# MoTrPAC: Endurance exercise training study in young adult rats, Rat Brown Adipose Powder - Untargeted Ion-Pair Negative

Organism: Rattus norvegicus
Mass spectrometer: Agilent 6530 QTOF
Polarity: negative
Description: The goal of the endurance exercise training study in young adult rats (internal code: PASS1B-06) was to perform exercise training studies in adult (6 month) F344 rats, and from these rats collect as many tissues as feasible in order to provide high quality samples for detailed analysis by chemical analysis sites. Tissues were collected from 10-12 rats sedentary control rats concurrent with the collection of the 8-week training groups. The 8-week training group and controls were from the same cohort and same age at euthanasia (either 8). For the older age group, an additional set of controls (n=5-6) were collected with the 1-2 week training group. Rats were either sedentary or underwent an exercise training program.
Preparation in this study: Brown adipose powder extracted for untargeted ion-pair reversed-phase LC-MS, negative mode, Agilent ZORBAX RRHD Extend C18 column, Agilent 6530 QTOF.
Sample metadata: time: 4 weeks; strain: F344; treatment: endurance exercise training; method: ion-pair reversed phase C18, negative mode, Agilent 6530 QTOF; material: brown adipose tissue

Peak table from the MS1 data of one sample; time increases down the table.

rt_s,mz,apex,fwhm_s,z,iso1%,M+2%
483,1080.555,2.5e3,4,-,-,-
483,466.002,2.4e3,6,-,-,-
484,1110.068,5.7e3,7,-,-,-
484,832.009,4.6e3,6,-,-,-
484,214.167,4.5e3,6,-,-,-
484,370.043,4.2e3,6,-,-,-
484,462.961,3.2e3,6,-,-,-
484,1132.050,2.9e3,5,-,-,-
484,453.968,2.6e3,6,-,-,-
484,433.033,2.4e3,5,-,-,-
484,448.997,2.4e3,7,-,-,-
488,59.015,3.0e3,25,-,-,-
490,217.003,9.1e3,22,-,-,-
490,214.181,4.8e3,17,-,-,-
494,306.049,3.2e3,7,-,-,-
494,243.900,2.8e3,8,-,-,-
494,301.980,2.6e3,25,-,-,-
495,219.978,4.6e3,23,-,-,-
496,161.914,3.8e3,23,-,-,-
497,225.927,5.7e3,23,-,-,-
498,222.952,3.4e3,22,-,-,-
499,381.009,3.6e3,23,-,-,-
499,141.017,3.1e3,22,-,-,-
500,134.047,3.6e3,5,-,-,-
500,356.103,3.3e3,6,-,-,-
500,143.991,3.2e3,23,-,-,-
500,643.250,2.5e3,9,1,27,-
500,296.082,2.4e3,5,-,-,-
501,289.033,2.4e3,10,-,-,-
502,434.071,8.5e3,7,1,21,-
502,358.198,2.6e3,10,-,-,-
504,354.134,4.4e3,5,-,-,-
504,130.944,4.0e3,14,-,-,-
507,420.043,6.3e3,4,-,-,-
507,211.002,5.5e3,12,-,-,-
507,417.069,2.7e3,5,-,-,-
508,321.050,6.1e3,5,-,-,-
509,680.112,1.1e4,4,-,-,-
510,1027.176,8.8e3,5,1,49,-
510,1029.189,7.2e3,4,1,52,-
510,510.061,7.1e3,13,-,-,-
510,668.113,6.8e3,5,1,46,-
510,509.995,5.5e3,16,1,18,-
510,507.020,4.8e3,13,-,-,-
510,670.094,4.2e3,11,-,-,-
510,1086.149,3.4e3,10,-,-,-
510,529.004,3.0e3,16,-,-,-
511,504.045,8.5e3,11,-,-,-
511,1096.102,6.5e3,8,1,36,-
511,707.136,5.3e3,6,-,-,-
511,360.073,2.9e3,7,-,-,-
511,1080.136,2.8e3,9,-,-,-
511,628.089,2.6e3,5,-,-,-
511,792.089,2.5e3,9,-,-,-
512,1055.200,1.2e4,7,-,-,-
512,59.960,9.6e3,5,-,-,-
512,361.075,9.5e3,7,-,-,-
512,1059.158,5.5e3,7,1,47,-
512,96.970,5.2e3,9,-,-,-
512,59.803,4.8e3,5,-,-,-
512,59.909,4.7e3,5,-,-,-
512,461.997,4.7e3,11,1,26,42
512,60.118,4.6e3,5,-,-,-
512,1056.190,4.5e3,9,1,35,-
512,60.011,4.5e3,4,-,-,-
512,60.037,4.4e3,4,-,-,-
512,61.116,4.3e3,5,-,-,-
512,319.033,4.1e3,8,-,-,-
512,61.617,4.0e3,6,-,-,-
512,709.121,3.9e3,13,-,-,-
512,63.455,3.8e3,6,-,-,-
512,61.169,3.7e3,5,-,-,-
512,124.245,3.5e3,5,-,-,-
512,80.567,3.5e3,4,-,-,-
512,80.625,3.5e3,5,-,-,-
512,888.632,3.5e3,7,2,79,-
512,59.854,3.4e3,4,-,-,-
512,61.857,3.1e3,5,-,-,-
512,80.508,3.1e3,4,-,-,-
512,1054.199,3.0e3,6,-,-,-
512,62.282,2.9e3,6,-,-,-
512,100.743,2.8e3,4,-,-,-
512,81.933,2.5e3,5,-,-,-
512,80.684,2.3e3,4,-,-,-
513,78.960,1.0e4,8,-,-,-
513,1062.666,8.3e3,8,1,26,-
513,300.107,7.6e3,7,1,22,-
513,793.045,7.3e3,8,-,-,-
513,59.881,5.5e3,4,-,-,-
513,885.625,4.8e3,6,2,67,-
513,61.697,4.4e3,6,-,-,-
513,1140.106,4.1e3,7,1,63,31
513,61.777,3.5e3,6,-,-,-
513,61.063,3.4e3,5,-,-,-
513,79.328,3.4e3,4,-,-,-
513,79.209,3.1e3,4,-,-,-
513,61.010,3.1e3,5,-,-,-
513,89.746,3.0e3,4,-,-,-
513,464.974,3.0e3,12,-,-,-
513,146.084,2.9e3,5,-,-,-
513,61.221,2.9e3,6,-,-,-
513,79.385,2.8e3,4,-,-,-
513,62.227,2.7e3,4,-,-,-
513,62.334,2.7e3,5,-,-,-
513,89.651,2.6e3,5,-,-,-
513,102.238,2.6e3,5,-,-,-
513,100.808,2.5e3,4,-,-,-
513,60.065,2.5e3,5,-,-,-
513,62.386,2.3e3,5,-,-,-
513,63.374,2.3e3,6,-,-,-
514,368.038,8.5e3,10,-,-,-
514,791.088,7.5e3,9,-,-,-
514,1073.155,5.5e3,9,2,75,-
514,813.073,5.3e3,11,1,41,-
514,1070.149,5.1e3,8,2,82,-
514,459.196,4.8e3,5,-,-,-
514,443.986,4.4e3,8,-,-,-
514,1081.140,4.3e3,9,2,80,-
514,1160.138,3.8e3,9,1,36,-
514,672.125,3.3e3,7,-,-,-
514,1059.658,3.2e3,7,2,81,-
514,666.110,3.2e3,7,-,-,-
514,896.617,3.2e3,9,2,77,-
514,663.135,3.1e3,6,-,-,-
514,899.623,2.8e3,8,2,76,-
514,316.075,2.8e3,6,-,-,-
514,91.795,2.7e3,5,-,-,-
514,88.041,2.5e3,6,-,-,-
514,1098.101,2.4e3,9,1,61,-
515,722.194,5.6e3,6,1,37,-
515,450.041,5.1e3,14,-,-,-
515,815.027,2.8e3,12,-,-,-
515,518.069,2.5e3,9,-,-,-
515,505.049,2.4e3,10,-,-,-
516,438.127,8.8e3,6,1,26,-
516,794.060,8.8e3,11,1,31,-
516,1163.103,4.7e3,11,1,47,23
516,731.077,4.6e3,10,-,-,-
516,737.083,4.4e3,10,1,36,-
516,1100.115,3.7e3,11,-,-,-
516,526.028,3.6e3,14,-,-,-
516,606.086,2.8e3,10,-,-,-
516,1017.278,2.5e3,6,1,39,-
516,274.023,2.4e3,6,-,-,-
517,513.036,6.5e3,15,-,-,-
517,1169.122,5.4e3,8,1,54,-
517,375.132,3.9e3,5,-,-,-
517,879.039,3.1e3,8,1,39,-
517,816.045,3.1e3,13,1,41,-
517,453.016,2.8e3,16,-,-,-
518,516.012,1.0e4,15,1,17,-
518,885.057,4.7e3,11,1,37,-
518,546.065,3.5e3,6,-,-,-
518,594.973,2.4e3,18,-,-,-
519,410.044,1.1e4,5,-,-,-
519,411.042,5.0e3,6,-,-,-
519,678.158,4.5e3,6,1,34,-
519,391.115,3.6e3,5,-,-,-
519,1011.311,3.0e3,9,1,52,20
519,619.233,2.8e3,4,-,-,-
519,116.929,2.4e3,19,-,-,-
520,394.091,1.3e4,6,1,18,8
520,331.095,3.1e3,6,-,-,-
520,970.034,2.9e3,7,1,23,-
520,407.043,2.3e3,6,-,-,-
521,600.989,3.7e3,22,1,31,-
522,855.227,9.0e3,7,1,37,12
524,161.914,4.0e3,23,-,-,-
525,219.978,3.8e3,23,-,-,-
526,869.214,3.0e3,5,1,39,-
527,330.061,3.5e3,6,-,-,-
527,143.992,2.9e3,23,-,-,-
527,685.967,2.7e3,20,-,-,-
529,280.159,2.9e3,24,-,-,-
531,390.134,3.0e3,5,-,-,-
532,381.010,2.9e3,20,1,30,-
534,217.003,7.2e3,25,-,-,-
534,444.121,5.3e3,6,1,17,-
534,141.017,3.4e3,23,-,-,-
535,124.984,3.2e3,34,-,-,-
536,326.194,2.5e3,21,1,19,-
538,299.006,3.2e3,25,-,-,-
539,225.927,3.5e3,23,-,-,-
539,413.023,3.5e3,5,-,-,-
539,675.109,3.0e3,4,-,-,-
540,328.046,1.2e4,5,-,-,-
540,582.191,1.1e4,5,1,29,12
541,980.189,8.0e3,10,1,43,31
541,940.199,6.6e3,4,1,47,-
541,734.066,3.6e3,11,-,-,-
541,756.050,2.7e3,4,-,-,-
541,1002.170,2.6e3,5,1,66,-
542,651.095,2.6e3,11,1,55,-
542,671.075,2.5e3,10,-,-,-
543,1091.254,2.3e3,8,2,80,-
544,711.070,1.2e4,8,-,-,-
544,667.065,7.4e3,8,1,29,58
544,306.076,3.4e3,7,-,-,-
544,305.070,3.1e3,7,2,61,-
544,917.221,2.6e3,5,2,87,-
